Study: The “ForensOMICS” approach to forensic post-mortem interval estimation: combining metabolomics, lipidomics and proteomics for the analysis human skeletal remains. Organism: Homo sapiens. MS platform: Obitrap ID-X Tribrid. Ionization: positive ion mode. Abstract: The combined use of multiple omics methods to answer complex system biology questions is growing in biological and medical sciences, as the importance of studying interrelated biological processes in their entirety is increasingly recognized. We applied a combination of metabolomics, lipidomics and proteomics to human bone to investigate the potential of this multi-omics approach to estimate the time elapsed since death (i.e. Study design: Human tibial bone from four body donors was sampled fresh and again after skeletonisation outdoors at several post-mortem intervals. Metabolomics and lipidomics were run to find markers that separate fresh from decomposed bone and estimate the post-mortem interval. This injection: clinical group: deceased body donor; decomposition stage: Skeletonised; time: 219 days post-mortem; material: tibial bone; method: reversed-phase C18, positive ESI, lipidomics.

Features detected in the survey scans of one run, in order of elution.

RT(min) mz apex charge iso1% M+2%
13.64 656.5340 9.7e5 - - -
13.64 596.5125 9.6e5 - - -
13.64 408.3346 9.5e5 - - -
13.64 407.3393 9.4e5 - - -
13.64 866.1016 9.1e5 - - -
13.64 804.5703 9.0e5 1 50 -
13.64 542.4285 8.8e5 - - -
13.64 686.5084 8.7e5 - - -
13.64 823.7602 8.6e5 - - -
13.64 586.4542 8.5e5 - - -
13.64 466.3765 8.4e5 - - -
13.64 642.4814 8.2e5 - - -
13.64 558.4198 8.0e5 - - -
13.64 612.5072 8.0e5 - - -
13.64 752.5200 7.5e5 - - -
13.64 444.3356 7.1e5 - - -
13.64 520.3356 7.0e5 - - -
13.64 391.3443 6.9e5 - - -
13.64 498.4023 6.7e5 - - -
13.64 890.8183 6.7e5 - - -
13.64 966.6989 6.4e5 - - -
13.64 552.4860 6.3e5 - - -
13.64 524.4546 6.3e5 - - -
13.64 908.6547 6.1e5 - - -
13.64 642.4465 6.1e5 - - -
13.64 454.3765 5.8e5 - - -
13.64 923.6399 5.8e5 2 165 -
13.64 568.4811 5.7e5 - - -
13.64 508.4596 5.7e5 - - -
13.64 539.0517 5.6e5 - - -
13.64 422.3502 5.6e5 - - -
13.64 887.6123 5.5e5 2 110 -
13.64 930.8482 5.4e5 - - -
13.64 690.9994 5.3e5 - - -
13.64 730.5347 5.3e5 - - -
13.64 612.4300 5.3e5 - - -
13.64 524.3765 5.2e5 - - -
13.64 465.3794 5.2e5 - - -
13.64 598.4211 5.0e5 - - -
13.64 510.4384 5.0e5 - - -
13.64 837.0932 4.8e5 - - -
13.64 480.4286 4.7e5 - - -
13.64 848.6342 4.6e5 - - -
13.64 848.5960 4.6e5 - - -
13.64 910.1274 4.6e5 - - -
13.64 484.3856 4.5e5 - - -
13.64 554.4654 4.3e5 - - -
13.64 859.1070 4.3e5 - - -
13.64 554.3940 4.2e5 - - -
13.64 564.3615 4.1e5 - - -
13.64 779.0526 4.1e5 - - -
13.64 646.9727 4.0e5 - - -
13.64 594.9487 4.0e5 - - -
13.64 371.2300 3.9e5 - - -
13.64 656.4582 3.8e5 - - -
13.64 514.3948 3.3e5 - - -
13.64 757.0379 3.3e5 - - -
13.64 946.6576 2.9e5 - - -
13.64 375.3491 2.9e5 - - -
13.64 749.5420 2.9e5 - - -
13.64 470.8540 2.6e5 - - -
13.66 862.8239 2.9e5 - - -
13.66 572.9349 2.3e5 - - -
13.66 643.4076 2.0e5 - - -
13.68 763.6978 2.9e5 1 51 -
13.71 699.5969 1.0e6 - - -
13.71 519.0443 1.0e6 3 97 -
13.71 904.8320 1.0e6 1 75 -
13.71 469.3623 9.9e5 2 67 -
13.71 636.7818 9.9e5 - - -
13.71 1184.8474 9.9e5 - - -
13.71 510.4011 9.9e5 - - -
13.71 865.5978 9.5e5 - - -
13.71 684.5633 9.4e5 - - -
13.71 832.6366 9.3e5 1 55 -
13.71 945.6529 9.0e5 2 85 -
13.71 878.8143 8.9e5 - - -
13.71 820.6004 8.9e5 - - -
13.71 700.5586 8.7e5 - - -
13.71 887.6110 8.4e5 1 45 -
13.71 923.6398 8.2e5 2 167 -
13.71 539.0510 8.1e5 - - -
13.71 804.5680 8.1e5 - - -
13.71 422.3857 8.1e5 - - -
13.71 621.7717 8.0e5 3 93 -
13.71 532.3859 8.0e5 - - -
13.71 640.5370 7.9e5 - - -
13.71 509.6992 7.8e5 3 72 -
13.71 642.4796 7.7e5 - - -
13.71 576.4123 7.7e5 - - -
13.71 568.4031 7.7e5 - - -
13.71 822.7560 7.7e5 - - -
13.71 921.6928 7.6e5 - - -
13.71 470.3524 7.4e5 - - -
13.71 541.4154 7.3e5 - - -
13.71 629.4685 7.2e5 - - -
13.71 922.6682 7.2e5 - - -
13.71 931.6377 7.1e5 - - -
13.71 484.4128 7.0e5 - - -
13.71 607.7659 6.9e5 3 87 -
